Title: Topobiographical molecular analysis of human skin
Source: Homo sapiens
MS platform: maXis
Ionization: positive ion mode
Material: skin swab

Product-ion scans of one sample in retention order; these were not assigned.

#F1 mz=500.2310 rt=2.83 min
```text
128.904 = 0.11
133.102 = 0.19
153.056 = 0.15
171.065 = 0.13
181.049 = 1.00
182.056 = 0.19
191.144 = 0.25
199.061 = 0.34
209.152 = 0.48
210.157 = 0.13
237.001 = 0.17
277.124 = 0.13
283.150 = 0.15
313.154 = 0.10
315.103 = 0.11
325.091 = 0.15
343.106 = 0.48
344.109 = 0.16
347.107 = 0.14
416.666 = 0.10
428.197 = 0.11
447.125 = 0.11
```

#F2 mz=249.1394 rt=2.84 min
```text
115.054 = 0.79
116.063 = 0.28
121.064 = 0.28
127.053 = 0.24
128.062 = 0.24
129.065 = 0.24
131.084 = 0.28
141.070 = 0.38
159.082 = 0.39
161.062 = 0.24
170.069 = 0.25
171.048 = 0.27
171.081 = 0.28
173.060 = 0.34
184.153 = 0.28
187.076 = 1.00
189.089 = 0.51
190.096 = 0.36
204.078 = 0.38
221.118 = 0.40
231.103 = 0.53
233.084 = 0.44
```

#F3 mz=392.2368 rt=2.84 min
```text
113.041 = 0.04
133.061 = 0.04
145.098 = 0.05
146.065 = 0.05
151.093 = 0.04
160.062 = 0.12
161.060 = 0.05
172.063 = 0.12
173.068 = 0.04
186.075 = 0.04
189.065 = 0.16
197.247 = 0.04
221.078 = 0.06
242.135 = 0.12
260.152 = 1.00
261.150 = 0.14
297.127 = 0.05
297.693 = 0.05
307.156 = 0.04
341.146 = 0.05
361.128 = 0.04
377.152 = 0.04
```

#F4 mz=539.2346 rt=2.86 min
```text
125.061 = 0.04
138.033 = 0.05
140.044 = 0.03
149.062 = 0.04
151.039 = 0.05
153.053 = 0.10
179.068 = 0.06
181.049 = 1.00
182.052 = 0.06
197.079 = 0.16
198.083 = 0.05
199.060 = 0.15
297.162 = 0.04
325.091 = 0.17
326.095 = 0.04
337.103 = 0.11
338.109 = 0.06
343.105 = 0.16
344.108 = 0.07
345.110 = 0.04
449.773 = 0.04
507.489 = 0.03
```

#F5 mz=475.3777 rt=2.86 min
```text
102.095 = 0.32
127.042 = 0.44
133.064 = 0.37
137.060 = 1.00
145.048 = 0.35
149.023 = 0.34
152.048 = 0.35
161.100 = 0.37
174.075 = 0.37
195.098 = 0.35
211.074 = 0.34
220.856 = 0.32
261.100 = 0.32
265.138 = 0.34
279.075 = 0.34
297.156 = 0.37
355.150 = 0.34
369.186 = 0.41
384.130 = 0.35
384.461 = 0.41
399.131 = 0.35
401.126 = 0.34
```

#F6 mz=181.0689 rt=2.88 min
```text
91.053 = 0.12
96.998 = 0.11
101.097 = 0.25
107.069 = 1.00
108.025 = 0.12
110.034 = 0.12
113.031 = 0.12
137.032 = 0.13
139.077 = 0.15
141.070 = 0.12
145.020 = 0.12
150.035 = 0.12
151.030 = 0.12
154.076 = 0.27
155.071 = 0.12
160.080 = 0.12
163.028 = 0.16
163.133 = 0.89
164.134 = 0.21
167.062 = 0.12
171.062 = 0.15
179.068 = 0.12
```

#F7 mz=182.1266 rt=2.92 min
```text
100.990 = 0.01
101.097 = 0.01
107.071 = 0.11
108.021 = 0.01
111.012 = 0.02
129.021 = 0.02
131.038 = 0.03
141.956 = 0.02
145.122 = 0.01
147.032 = 0.01
149.045 = 0.01
154.074 = 0.04
163.028 = 0.02
163.132 = 1.00
164.136 = 0.11
165.042 = 0.01
165.136 = 0.02
167.060 = 0.01
175.064 = 0.01
180.159 = 0.02
```

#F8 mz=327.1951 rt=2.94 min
```text
105.070 = 0.07
107.070 = 0.13
122.036 = 0.11
131.048 = 0.07
133.063 = 0.09
137.060 = 0.27
138.060 = 0.12
151.071 = 0.10
163.075 = 0.25
163.133 = 1.00
164.134 = 0.25
184.153 = 0.08
185.116 = 0.08
192.102 = 0.07
224.064 = 0.07
227.092 = 0.07
248.135 = 0.08
266.151 = 0.11
285.280 = 0.15
295.129 = 0.19
296.139 = 0.08
325.197 = 0.10
```

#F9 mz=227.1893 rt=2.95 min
```text
95.084 = 0.10
99.045 = 0.24
109.101 = 0.25
119.084 = 0.13
123.080 = 0.34
125.095 = 0.32
127.075 = 0.22
127.110 = 0.32
133.101 = 0.18
135.081 = 0.19
149.132 = 0.15
151.111 = 0.67
152.114 = 0.09
153.091 = 0.27
167.142 = 0.12
169.124 = 0.13
171.105 = 0.13
173.131 = 0.23
189.112 = 0.14
191.143 = 0.36
209.154 = 1.00
210.155 = 0.27
```

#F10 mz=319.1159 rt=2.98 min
```text
102.067 = 0.13
109.027 = 0.09
123.047 = 0.10
129.053 = 0.10
133.049 = 0.09
139.060 = 0.09
146.074 = 0.09
147.044 = 0.13
149.062 = 0.17
160.047 = 0.10
165.018 = 0.26
165.058 = 0.28
167.034 = 1.00
177.111 = 0.11
179.036 = 0.20
197.039 = 0.17
205.103 = 0.11
212.063 = 0.11
214.089 = 0.10
239.149 = 0.10
276.074 = 0.11
293.138 = 0.11
```

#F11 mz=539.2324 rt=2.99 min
```text
115.054 = 0.66
150.032 = 0.68
151.039 = 0.66
161.055 = 0.66
186.120 = 0.61
223.129 = 1.00
225.110 = 0.71
227.098 = 0.61
235.129 = 0.71
250.037 = 0.66
255.124 = 0.61
269.060 = 0.63
299.927 = 0.66
324.166 = 0.66
337.100 = 0.66
392.971 = 0.63
413.147 = 0.68
435.153 = 0.63
438.145 = 0.68
474.717 = 0.68
507.484 = 0.63
537.664 = 0.66
```

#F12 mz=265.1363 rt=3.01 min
```text
102.045 = 0.12
115.055 = 0.50
116.058 = 0.09
117.069 = 0.14
127.052 = 0.07
128.060 = 0.16
130.040 = 0.12
145.064 = 0.29
147.043 = 0.17
156.056 = 0.14
157.027 = 0.07
173.059 = 0.89
175.076 = 0.08
187.075 = 0.09
190.061 = 0.53
203.069 = 0.18
205.086 = 1.00
206.089 = 0.18
217.086 = 0.53
218.088 = 0.11
235.094 = 0.13
265.139 = 0.15
```

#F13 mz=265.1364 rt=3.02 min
```text
115.054 = 0.21
117.069 = 0.14
127.056 = 0.07
128.062 = 0.10
145.064 = 0.20
146.069 = 0.06
147.044 = 0.06
155.059 = 0.06
156.060 = 0.09
173.060 = 0.77
174.063 = 0.11
190.062 = 0.40
203.070 = 0.19
205.086 = 1.00
206.089 = 0.13
209.117 = 0.13
217.086 = 0.47
218.090 = 0.06
223.094 = 0.09
235.096 = 0.15
249.148 = 0.13
265.140 = 0.15
```

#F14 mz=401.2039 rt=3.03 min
```text
128.059 = 0.32
156.054 = 0.33
167.071 = 0.61
173.063 = 0.27
189.052 = 0.23
205.084 = 0.20
208.053 = 0.24
217.085 = 1.00
235.077 = 0.20
247.095 = 0.21
248.079 = 0.20
272.148 = 0.41
299.092 = 0.28
330.109 = 0.36
331.117 = 0.50
332.119 = 0.33
339.126 = 0.25
351.122 = 0.61
368.121 = 0.20
371.144 = 0.40
383.150 = 0.97
384.153 = 0.24
```

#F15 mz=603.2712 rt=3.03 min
```text
99.043 = 0.27
110.036 = 0.30
125.093 = 0.27
167.073 = 0.34
181.049 = 0.74
182.047 = 0.41
199.055 = 0.40
209.115 = 0.35
227.056 = 0.71
235.101 = 0.28
245.133 = 0.39
263.152 = 0.34
265.102 = 0.84
291.117 = 0.28
293.147 = 0.57
343.098 = 0.33
350.966 = 0.28
365.131 = 0.93
366.132 = 0.35
415.166 = 1.00
514.211 = 0.27
601.019 = 0.31
```

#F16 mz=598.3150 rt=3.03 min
```text
107.051 = 0.11
145.068 = 0.15
167.071 = 0.12
173.059 = 0.15
180.085 = 0.15
181.049 = 0.12
190.062 = 0.18
205.084 = 0.51
217.084 = 0.41
218.084 = 0.10
235.100 = 0.40
236.103 = 0.12
265.107 = 1.00
266.111 = 0.16
283.149 = 0.09
291.109 = 0.10
301.068 = 0.13
331.115 = 0.11
337.102 = 0.11
383.154 = 0.18
401.160 = 0.39
415.157 = 0.11
```

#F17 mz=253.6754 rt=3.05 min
```text
101.058 = 0.21
116.016 = 0.29
129.082 = 0.11
131.084 = 0.16
144.009 = 0.16
145.057 = 0.12
162.021 = 1.00
163.028 = 0.21
163.075 = 0.12
164.016 = 0.15
186.127 = 0.15
202.135 = 0.53
203.135 = 0.12
213.842 = 0.15
217.126 = 0.15
219.098 = 0.18
232.129 = 0.13
243.103 = 0.11
245.134 = 0.35
251.125 = 0.29
251.162 = 0.19
252.166 = 0.21
```

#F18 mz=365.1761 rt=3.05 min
```text
109.096 = 0.61
126.062 = 0.61
137.100 = 0.61
143.096 = 0.71
167.068 = 0.59
175.091 = 0.59
179.052 = 0.56
179.105 = 1.00
227.146 = 0.54
243.100 = 0.78
244.093 = 0.83
245.060 = 0.59
253.118 = 0.73
270.127 = 0.68
271.095 = 0.88
287.161 = 0.56
301.140 = 0.71
310.167 = 0.56
335.129 = 0.59
349.177 = 0.59
363.177 = 0.88
363.212 = 0.73
```

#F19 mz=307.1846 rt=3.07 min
```text
121.063 = 0.48
131.041 = 0.54
142.137 = 0.39
145.045 = 0.44
151.035 = 0.39
164.076 = 0.44
167.067 = 0.39
169.121 = 0.39
178.098 = 0.39
184.150 = 0.46
193.065 = 0.39
215.088 = 0.44
229.092 = 0.52
247.089 = 0.38
251.066 = 0.38
259.045 = 0.41
265.084 = 0.38
274.185 = 0.38
288.166 = 0.38
289.149 = 0.38
291.154 = 0.48
305.138 = 1.00
```

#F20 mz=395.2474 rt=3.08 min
```text
109.058 = 0.36
123.044 = 0.35
132.054 = 0.36
143.051 = 0.39
145.050 = 0.36
165.051 = 0.36
175.028 = 0.36
185.123 = 0.41
190.057 = 0.41
193.136 = 0.45
219.145 = 0.39
258.080 = 0.41
266.143 = 0.45
271.964 = 0.45
274.218 = 0.47
275.213 = 0.44
298.685 = 0.44
310.090 = 0.36
325.725 = 0.39
329.107 = 0.38
339.210 = 0.38
393.193 = 1.00
```

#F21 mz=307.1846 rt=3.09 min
```text
109.065 = 0.26
117.072 = 0.24
119.083 = 0.26
130.975 = 0.24
142.137 = 0.25
143.096 = 0.33
145.048 = 0.26
160.853 = 0.24
181.117 = 0.30
185.093 = 0.24
185.128 = 0.27
187.062 = 0.27
195.086 = 0.28
204.088 = 0.25
215.085 = 0.26
229.128 = 0.23
234.154 = 0.25
235.132 = 0.24
251.095 = 0.30
258.099 = 0.25
271.190 = 0.28
305.134 = 1.00
```

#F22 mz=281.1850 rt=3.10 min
```text
99.046 = 0.15
105.069 = 0.11
107.049 = 1.00
108.052 = 0.11
133.064 = 0.59
147.080 = 0.33
148.081 = 0.13
149.020 = 0.09
158.997 = 0.14
161.095 = 0.18
165.091 = 0.19
173.095 = 0.12
183.101 = 0.26
184.144 = 0.12
187.111 = 0.81
188.115 = 0.18
223.132 = 0.12
249.117 = 0.11
264.077 = 0.10
268.095 = 0.28
279.121 = 0.15
279.157 = 0.11
```

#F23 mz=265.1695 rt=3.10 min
```text
107.048 = 0.28
123.084 = 0.18
129.073 = 0.26
132.058 = 0.18
163.111 = 0.17
173.058 = 0.30
173.102 = 0.21
176.089 = 0.26
179.078 = 0.20
179.102 = 0.17
196.099 = 0.16
205.084 = 0.29
209.116 = 1.00
221.151 = 0.30
224.008 = 0.16
231.113 = 0.16
245.109 = 0.16
249.102 = 0.23
249.149 = 0.63
250.152 = 0.26
254.867 = 0.17
263.124 = 0.34
```

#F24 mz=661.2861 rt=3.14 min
```text
137.060 = 0.07
149.060 = 0.07
151.039 = 0.13
152.043 = 0.08
167.072 = 0.04
177.054 = 0.33
181.049 = 1.00
182.052 = 0.10
199.059 = 0.14
241.087 = 0.06
273.109 = 0.08
301.106 = 0.25
302.112 = 0.05
307.148 = 0.05
319.118 = 0.34
320.122 = 0.10
325.089 = 0.12
337.105 = 0.09
343.104 = 0.27
351.174 = 0.05
365.138 = 0.04
555.175 = 0.04
```

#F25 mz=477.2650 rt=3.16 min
```text
99.084 = 0.10
107.052 = 0.15
120.081 = 0.09
134.067 = 0.12
138.091 = 0.09
185.093 = 0.10
199.076 = 0.22
201.063 = 0.10
201.088 = 0.19
211.075 = 0.12
218.071 = 0.13
223.074 = 0.18
233.080 = 0.14
235.095 = 0.10
279.138 = 0.74
280.134 = 0.19
297.148 = 1.00
298.154 = 0.21
315.161 = 0.13
321.148 = 0.31
322.154 = 0.10
339.157 = 0.16
```

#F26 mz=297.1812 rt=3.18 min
```text
103.055 = 0.07
105.068 = 0.11
107.049 = 0.45
107.085 = 0.07
115.050 = 0.08
123.122 = 0.05
125.096 = 0.12
133.065 = 1.00
134.069 = 0.11
139.077 = 0.06
147.127 = 0.06
177.090 = 0.10
185.095 = 0.12
191.105 = 0.25
207.139 = 0.05
211.071 = 0.09
237.086 = 0.13
257.247 = 0.10
265.090 = 0.06
282.180 = 0.13
295.139 = 0.06
295.162 = 0.07
```

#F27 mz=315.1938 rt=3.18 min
```text
105.032 = 0.31
105.069 = 0.14
107.049 = 1.00
108.052 = 0.11
110.103 = 0.06
115.054 = 0.11
129.065 = 0.06
130.049 = 0.07
133.064 = 0.77
134.068 = 0.09
149.059 = 0.77
150.063 = 0.11
165.086 = 0.08
177.090 = 0.14
186.154 = 0.13
191.106 = 0.14
229.092 = 0.06
237.090 = 0.11
263.163 = 0.09
295.139 = 0.09
297.147 = 0.08
315.192 = 0.11
```

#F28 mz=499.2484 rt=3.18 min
```text
133.998 = 0.31
151.035 = 0.28
163.057 = 0.28
177.057 = 0.36
181.049 = 0.73
193.082 = 0.52
199.066 = 0.28
207.024 = 0.30
214.028 = 0.28
245.014 = 0.31
245.035 = 0.28
247.097 = 0.35
261.112 = 0.30
293.135 = 0.30
297.153 = 0.59
305.121 = 0.30
337.102 = 1.00
405.148 = 0.30
408.183 = 0.30
496.191 = 0.35
497.174 = 0.67
497.272 = 0.36
```

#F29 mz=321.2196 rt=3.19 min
```text
97.912 = 0.05
116.018 = 0.09
143.141 = 0.06
144.010 = 0.10
161.980 = 0.07
162.021 = 1.00
163.025 = 0.15
164.025 = 0.06
169.096 = 0.04
201.130 = 0.10
209.121 = 0.04
213.049 = 0.04
228.121 = 0.06
235.106 = 0.05
244.093 = 0.05
263.119 = 0.04
267.061 = 0.04
267.195 = 0.04
300.148 = 0.05
304.158 = 0.31
305.163 = 0.11
319.231 = 0.05
```

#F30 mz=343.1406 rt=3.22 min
```text
94.040 = 0.04
99.043 = 0.04
105.033 = 0.33
109.031 = 0.05
110.038 = 0.05
123.005 = 0.05
127.041 = 0.06
137.060 = 0.06
140.047 = 0.07
149.060 = 0.06
150.984 = 0.04
155.073 = 0.04
163.076 = 0.41
177.092 = 0.05
181.050 = 1.00
182.055 = 0.13
199.060 = 0.14
230.071 = 0.04
283.026 = 0.05
283.078 = 0.05
325.091 = 0.60
326.093 = 0.11
```

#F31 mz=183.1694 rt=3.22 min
```text
110.037 = 0.04
111.043 = 0.06
114.967 = 0.04
123.008 = 0.06
125.060 = 0.09
125.111 = 0.04
137.095 = 0.04
138.031 = 0.07
139.036 = 0.04
142.101 = 0.04
145.012 = 0.04
149.130 = 0.04
151.074 = 0.05
152.016 = 0.04
153.054 = 0.22
154.058 = 0.07
155.069 = 0.04
156.138 = 0.58
157.140 = 0.12
163.024 = 0.04
171.065 = 0.09
181.049 = 1.00
```

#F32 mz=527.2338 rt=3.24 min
```text
123.047 = 0.03
125.060 = 0.07
140.044 = 0.04
149.055 = 0.04
149.113 = 0.04
153.054 = 0.23
155.065 = 0.07
162.066 = 0.04
181.049 = 1.00
182.051 = 0.08
185.082 = 0.21
186.084 = 0.04
198.061 = 0.03
199.059 = 0.14
257.076 = 0.03
319.155 = 0.03
325.091 = 0.12
335.137 = 0.03
343.103 = 0.15
344.099 = 0.08
414.081 = 0.04
525.305 = 0.04
```

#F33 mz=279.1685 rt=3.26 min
```text
107.052 = 0.66
152.031 = 0.45
181.064 = 0.71
184.078 = 0.34
186.063 = 0.50
189.070 = 0.50
191.082 = 0.40
197.059 = 0.66
199.077 = 0.60
201.159 = 0.34
211.076 = 0.50
223.075 = 0.71
223.107 = 0.49
225.091 = 1.00
226.093 = 0.39
233.095 = 0.41
237.090 = 0.82
249.086 = 0.34
258.078 = 0.55
261.130 = 0.81
267.091 = 0.79
277.111 = 0.50
```

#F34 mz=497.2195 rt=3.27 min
```text
97.029 = 0.03
110.035 = 0.03
123.045 = 0.03
125.060 = 0.07
151.039 = 1.00
152.042 = 0.12
153.053 = 0.07
154.062 = 0.07
169.050 = 0.26
170.052 = 0.04
184.071 = 0.03
185.080 = 0.25
186.084 = 0.07
233.079 = 0.04
238.095 = 0.03
253.067 = 0.05
275.092 = 0.05
295.079 = 0.21
297.080 = 0.03
313.092 = 0.34
314.091 = 0.09
337.103 = 0.05
```

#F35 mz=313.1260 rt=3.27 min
```text
97.035 = 0.07
105.033 = 0.26
106.038 = 0.09
109.108 = 0.06
130.053 = 0.06
131.081 = 0.06
141.093 = 0.06
149.060 = 1.00
150.064 = 0.15
150.985 = 0.06
152.041 = 0.11
165.079 = 0.06
173.093 = 0.06
195.108 = 0.08
197.013 = 0.07
209.121 = 0.07
212.032 = 0.06
236.091 = 0.06
279.138 = 0.07
295.129 = 0.06
295.180 = 0.07
311.153 = 0.06
```

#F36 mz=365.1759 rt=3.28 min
```text
105.070 = 0.42
109.063 = 0.42
123.045 = 0.44
131.092 = 0.42
135.080 = 0.48
140.075 = 0.46
167.065 = 0.52
168.063 = 0.52
175.118 = 0.44
184.156 = 0.46
193.086 = 1.00
195.098 = 0.42
206.104 = 0.48
243.085 = 0.46
252.135 = 0.44
254.150 = 0.44
261.113 = 0.54
309.163 = 0.52
328.235 = 0.46
349.198 = 0.71
359.129 = 0.52
363.181 = 0.90
```

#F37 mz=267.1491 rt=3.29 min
```text
101.059 = 0.32
107.081 = 0.43
127.075 = 0.36
141.098 = 0.37
146.108 = 0.35
151.074 = 0.35
155.108 = 0.32
167.108 = 0.36
173.096 = 0.51
191.978 = 0.43
200.092 = 0.36
205.163 = 0.36
207.100 = 0.35
207.129 = 0.51
227.032 = 0.46
229.072 = 0.53
231.144 = 0.39
232.141 = 0.39
233.150 = 0.35
249.192 = 0.33
252.154 = 0.57
265.138 = 1.00
```

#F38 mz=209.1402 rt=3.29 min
```text
93.069 = 0.10
102.097 = 0.10
105.033 = 0.46
109.066 = 0.12
110.068 = 0.10
111.043 = 0.27
128.057 = 0.10
132.090 = 0.09
133.098 = 0.09
134.093 = 0.09
145.102 = 0.28
149.058 = 1.00
149.084 = 0.10
153.089 = 0.10
163.110 = 0.36
167.070 = 0.11
177.052 = 0.09
179.071 = 0.10
181.122 = 0.22
184.153 = 0.09
191.107 = 0.46
198.086 = 0.10
```

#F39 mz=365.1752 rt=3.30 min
```text
97.000 = 0.28
122.030 = 0.25
149.099 = 0.43
155.113 = 0.28
168.068 = 0.26
195.102 = 0.37
205.135 = 0.45
207.140 = 0.26
219.096 = 0.44
243.097 = 0.46
251.123 = 1.00
268.066 = 0.26
273.155 = 0.27
275.091 = 0.26
279.162 = 0.26
286.158 = 0.29
291.192 = 0.36
293.135 = 0.46
294.160 = 0.31
309.165 = 0.69
354.659 = 0.27
363.182 = 0.31
```

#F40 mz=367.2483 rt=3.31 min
```text
151.113 = 0.03
167.069 = 0.10
167.108 = 0.03
184.151 = 0.03
195.096 = 0.03
215.092 = 0.05
225.111 = 0.04
233.099 = 0.04
251.126 = 0.41
252.132 = 0.08
265.145 = 0.05
267.160 = 0.03
285.143 = 0.03
293.133 = 0.07
294.138 = 0.03
309.167 = 0.27
310.175 = 0.03
317.169 = 0.03
321.109 = 0.04
350.197 = 0.04
365.137 = 1.00
365.193 = 0.17
```

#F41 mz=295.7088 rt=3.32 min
```text
125.098 = 0.18
130.090 = 0.17
133.101 = 0.17
149.135 = 0.17
162.024 = 0.26
163.153 = 0.17
182.065 = 0.17
191.092 = 0.17
195.131 = 0.18
205.149 = 0.20
207.158 = 1.00
211.132 = 0.77
212.078 = 0.19
239.236 = 0.34
241.154 = 0.26
252.091 = 0.19
259.155 = 0.35
262.149 = 0.19
279.190 = 0.38
287.162 = 0.34
294.136 = 0.21
294.169 = 0.25
```

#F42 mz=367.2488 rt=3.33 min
```text
137.095 = 0.03
140.141 = 0.03
141.060 = 0.04
151.084 = 0.03
159.113 = 0.03
165.091 = 0.03
175.107 = 0.03
194.085 = 0.04
195.099 = 0.04
201.097 = 0.03
251.123 = 0.11
252.130 = 0.03
255.140 = 0.03
261.126 = 0.03
270.108 = 0.03
307.254 = 0.04
309.168 = 0.05
331.194 = 0.05
340.123 = 0.03
344.201 = 0.03
365.136 = 1.00
365.194 = 0.08
```

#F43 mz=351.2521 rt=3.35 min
```text
173.116 = 0.31
185.104 = 0.27
191.092 = 0.29
193.101 = 0.34
200.086 = 0.31
201.185 = 0.31
207.136 = 0.35
212.110 = 0.31
229.029 = 0.28
235.062 = 0.29
235.097 = 0.58
275.088 = 0.28
281.185 = 0.28
293.134 = 0.61
304.205 = 0.30
313.103 = 0.28
314.189 = 0.28
326.997 = 0.31
331.075 = 0.30
333.202 = 0.41
349.167 = 1.00
349.198 = 0.65
```

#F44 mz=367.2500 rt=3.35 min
```text
105.033 = 0.07
124.079 = 0.04
158.076 = 0.04
178.098 = 0.04
185.120 = 0.05
207.110 = 0.04
237.063 = 0.04
239.130 = 0.04
243.101 = 0.07
251.069 = 0.04
251.126 = 0.23
252.125 = 0.06
290.150 = 0.04
291.155 = 0.05
291.188 = 0.04
293.130 = 0.06
308.192 = 0.04
309.174 = 0.13
324.131 = 0.04
347.183 = 0.05
365.136 = 1.00
365.195 = 0.24
```

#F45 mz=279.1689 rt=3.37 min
```text
91.054 = 0.20
105.033 = 0.26
107.048 = 0.22
114.050 = 0.16
128.063 = 0.37
131.056 = 0.16
151.052 = 0.16
163.116 = 0.16
178.079 = 0.22
182.065 = 0.21
190.077 = 0.24
191.096 = 0.17
199.073 = 0.36
206.070 = 0.21
211.075 = 1.00
212.079 = 0.28
214.092 = 0.18
225.091 = 0.90
232.167 = 0.99
237.090 = 0.52
261.128 = 0.26
277.141 = 0.20
```

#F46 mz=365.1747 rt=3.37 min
```text
104.108 = 0.25
105.032 = 0.39
111.044 = 0.23
135.048 = 0.26
149.062 = 0.24
167.069 = 0.26
181.049 = 0.34
184.074 = 0.55
201.162 = 0.23
233.075 = 0.22
235.111 = 0.25
236.176 = 0.23
249.145 = 0.33
251.125 = 1.00
265.138 = 0.23
268.086 = 0.22
293.131 = 0.30
302.114 = 0.31
309.167 = 0.53
331.163 = 0.22
363.178 = 0.30
363.215 = 0.33
```

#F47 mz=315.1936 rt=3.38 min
```text
105.033 = 0.31
106.037 = 0.05
123.042 = 0.06
131.051 = 0.06
143.086 = 0.06
149.059 = 1.00
150.063 = 0.13
151.068 = 0.06
153.072 = 0.05
167.141 = 0.06
190.082 = 0.05
209.069 = 0.06
211.075 = 0.22
212.080 = 0.07
225.092 = 0.09
237.094 = 0.12
279.138 = 0.46
280.141 = 0.16
281.142 = 0.05
283.142 = 0.06
297.147 = 0.05
298.156 = 0.05
```

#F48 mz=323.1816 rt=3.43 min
```text
95.084 = 0.42
137.056 = 0.38
140.108 = 0.38
144.089 = 0.38
145.043 = 0.44
153.087 = 0.58
155.088 = 0.36
160.120 = 0.41
163.105 = 0.38
177.141 = 0.36
200.100 = 0.39
204.955 = 0.38
225.077 = 0.73
227.149 = 0.38
229.091 = 0.39
234.085 = 0.48
245.200 = 0.38
267.165 = 0.38
285.066 = 1.00
303.078 = 0.48
321.166 = 0.77
323.183 = 0.98
```

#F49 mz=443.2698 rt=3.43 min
```text
97.012 = 0.04
123.029 = 0.05
153.097 = 0.05
179.048 = 0.06
198.133 = 0.04
200.086 = 0.04
221.122 = 0.04
233.080 = 0.08
239.164 = 0.04
247.094 = 0.04
261.123 = 0.04
265.145 = 0.03
283.105 = 0.04
292.247 = 0.04
293.179 = 0.04
297.127 = 0.04
326.095 = 0.03
329.115 = 1.00
330.116 = 0.15
340.196 = 0.04
425.206 = 0.05
437.895 = 0.04
```

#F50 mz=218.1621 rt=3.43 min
```text
91.055 = 0.02
101.059 = 0.05
106.034 = 0.04
111.043 = 0.14
113.100 = 0.03
120.037 = 0.02
123.086 = 0.03
129.054 = 0.25
132.047 = 0.02
133.040 = 0.03
137.095 = 0.04
138.044 = 0.03
147.063 = 0.06
159.072 = 0.03
178.106 = 0.03
183.101 = 0.06
197.013 = 0.03
200.793 = 0.03
201.112 = 1.00
202.116 = 0.15
203.115 = 0.06
207.104 = 0.03
```

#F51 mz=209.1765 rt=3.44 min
```text
99.044 = 0.11
99.078 = 0.09
105.035 = 0.14
105.067 = 0.09
109.065 = 0.15
109.100 = 0.39
110.107 = 0.11
121.106 = 0.16
123.116 = 0.18
127.980 = 0.10
133.100 = 0.19
137.130 = 0.11
147.116 = 0.11
149.059 = 0.44
149.096 = 0.14
149.133 = 0.19
150.064 = 0.12
151.110 = 0.17
153.091 = 0.10
165.127 = 1.00
166.129 = 0.14
191.144 = 0.23
```

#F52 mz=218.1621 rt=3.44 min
```text
101.062 = 0.10
105.034 = 0.04
111.043 = 0.18
112.988 = 0.05
129.054 = 0.33
130.062 = 0.04
141.055 = 0.04
150.044 = 0.04
156.140 = 0.05
163.085 = 0.05
177.069 = 0.05
177.104 = 0.06
183.100 = 0.18
185.066 = 0.04
186.076 = 0.05
190.079 = 0.05
191.111 = 0.05
198.814 = 0.04
200.089 = 0.04
201.112 = 1.00
202.114 = 0.16
216.095 = 0.05
```

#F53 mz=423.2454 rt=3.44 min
```text
91.049 = 0.06
123.047 = 0.10
135.089 = 0.06
173.090 = 0.07
211.175 = 0.06
223.093 = 1.00
223.133 = 0.07
224.100 = 0.28
234.108 = 0.06
241.120 = 0.09
246.139 = 0.06
249.148 = 0.06
251.123 = 0.06
282.183 = 0.08
284.690 = 0.06
317.149 = 0.06
323.211 = 0.07
351.107 = 0.06
368.140 = 0.07
381.193 = 0.09
409.200 = 0.06
421.241 = 0.06
```

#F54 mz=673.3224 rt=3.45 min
```text
137.058 = 0.11
141.072 = 0.04
151.039 = 0.51
152.042 = 0.10
169.046 = 0.10
181.049 = 1.00
182.052 = 0.12
197.080 = 0.05
199.060 = 0.10
205.089 = 0.04
259.093 = 0.05
297.123 = 0.04
313.091 = 0.49
314.097 = 0.04
325.093 = 0.05
327.163 = 0.05
331.153 = 0.13
343.102 = 0.22
343.153 = 0.06
387.175 = 0.05
439.174 = 0.04
638.229 = 0.04
```

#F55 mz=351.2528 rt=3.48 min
```text
121.107 = 0.44
135.080 = 0.38
141.055 = 0.38
145.063 = 0.49
151.076 = 0.46
151.099 = 0.41
153.126 = 0.43
154.129 = 0.41
162.022 = 0.41
187.065 = 0.46
195.123 = 0.39
196.104 = 0.44
200.064 = 0.43
205.126 = 0.43
217.122 = 0.39
246.161 = 0.41
294.180 = 0.44
310.041 = 0.49
312.124 = 0.41
333.166 = 0.39
349.162 = 1.00
349.190 = 0.85
```

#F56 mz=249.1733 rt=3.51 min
```text
109.100 = 0.39
119.086 = 0.39
122.072 = 0.36
125.095 = 0.50
131.021 = 0.34
137.090 = 0.36
151.150 = 0.41
163.115 = 0.36
177.120 = 0.34
184.153 = 0.33
187.114 = 0.36
202.255 = 0.34
203.095 = 0.34
209.151 = 0.39
213.113 = 0.39
219.128 = 0.36
227.845 = 0.34
229.071 = 0.50
232.102 = 0.47
233.078 = 0.38
241.043 = 0.36
247.086 = 1.00
```

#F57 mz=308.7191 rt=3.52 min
```text
97.100 = 0.29
105.071 = 0.56
111.040 = 0.27
116.018 = 0.28
124.110 = 0.27
129.078 = 0.27
131.048 = 0.28
137.094 = 0.31
140.117 = 0.31
143.084 = 0.33
152.114 = 0.29
161.143 = 0.33
162.114 = 0.29
163.107 = 0.49
165.086 = 0.29
171.061 = 0.31
176.119 = 0.31
184.156 = 0.28
220.168 = 0.41
291.192 = 0.35
299.679 = 0.28
307.156 = 1.00
```

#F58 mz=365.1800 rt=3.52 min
```text
117.067 = 0.40
131.078 = 0.40
140.049 = 0.37
175.073 = 0.45
176.111 = 0.39
201.100 = 0.48
201.179 = 0.52
205.129 = 0.39
207.058 = 0.68
207.169 = 0.69
211.129 = 0.40
215.091 = 0.47
218.125 = 0.39
221.063 = 0.42
225.103 = 0.37
243.100 = 0.50
244.062 = 0.44
249.146 = 0.39
347.201 = 0.66
347.229 = 0.61
363.185 = 1.00
363.211 = 0.82
```

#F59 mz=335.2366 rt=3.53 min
```text
116.014 = 0.07
144.011 = 0.07
149.058 = 0.06
150.061 = 0.05
155.053 = 0.02
157.156 = 0.02
162.022 = 1.00
163.023 = 0.05
164.018 = 0.05
165.022 = 0.02
165.050 = 0.02
170.128 = 0.02
179.047 = 0.02
210.064 = 0.02
215.146 = 0.05
226.182 = 0.02
229.089 = 0.02
301.212 = 0.02
317.122 = 0.02
318.170 = 0.21
319.177 = 0.04
320.178 = 0.03
```

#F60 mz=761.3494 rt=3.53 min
```text
97.064 = 0.06
140.044 = 0.06
149.062 = 0.07
155.071 = 0.07
167.071 = 0.08
181.049 = 1.00
182.055 = 0.11
199.057 = 0.09
235.089 = 0.06
247.095 = 0.06
249.111 = 0.05
265.109 = 0.05
325.092 = 0.07
343.099 = 0.48
344.103 = 0.12
359.091 = 0.05
369.126 = 0.06
383.151 = 0.06
401.159 = 0.22
402.156 = 0.15
451.255 = 0.08
632.938 = 0.06
```

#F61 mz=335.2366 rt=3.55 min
```text
111.116 = 0.02
116.017 = 0.06
117.017 = 0.02
144.011 = 0.09
149.059 = 0.02
150.065 = 0.03
151.110 = 0.01
157.157 = 0.02
162.021 = 1.00
163.024 = 0.09
164.020 = 0.05
171.120 = 0.01
179.048 = 0.04
197.137 = 0.01
215.146 = 0.08
260.099 = 0.02
291.042 = 0.01
317.111 = 0.06
318.173 = 0.23
319.178 = 0.06
333.198 = 0.01
333.250 = 0.03
```

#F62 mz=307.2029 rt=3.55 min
```text
107.048 = 0.39
107.082 = 0.11
121.069 = 0.10
131.049 = 1.00
149.125 = 0.10
158.070 = 0.18
160.082 = 0.10
173.094 = 0.18
189.128 = 0.24
194.163 = 0.11
206.084 = 0.11
209.152 = 0.11
211.037 = 0.11
213.124 = 0.16
215.076 = 0.10
215.137 = 0.10
233.146 = 0.25
236.120 = 0.11
256.845 = 0.13
265.161 = 0.11
270.719 = 0.11
291.198 = 0.11
```

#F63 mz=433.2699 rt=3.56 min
```text
91.053 = 0.10
107.048 = 0.47
129.072 = 0.11
131.048 = 0.37
132.051 = 0.10
133.061 = 0.15
143.083 = 0.09
147.080 = 0.14
149.061 = 0.10
159.076 = 0.11
183.084 = 0.09
187.112 = 0.31
213.127 = 0.17
233.081 = 0.11
255.215 = 0.10
307.169 = 1.00
308.175 = 0.17
317.109 = 0.10
349.179 = 0.48
350.189 = 0.11
361.181 = 0.22
431.236 = 0.12
```
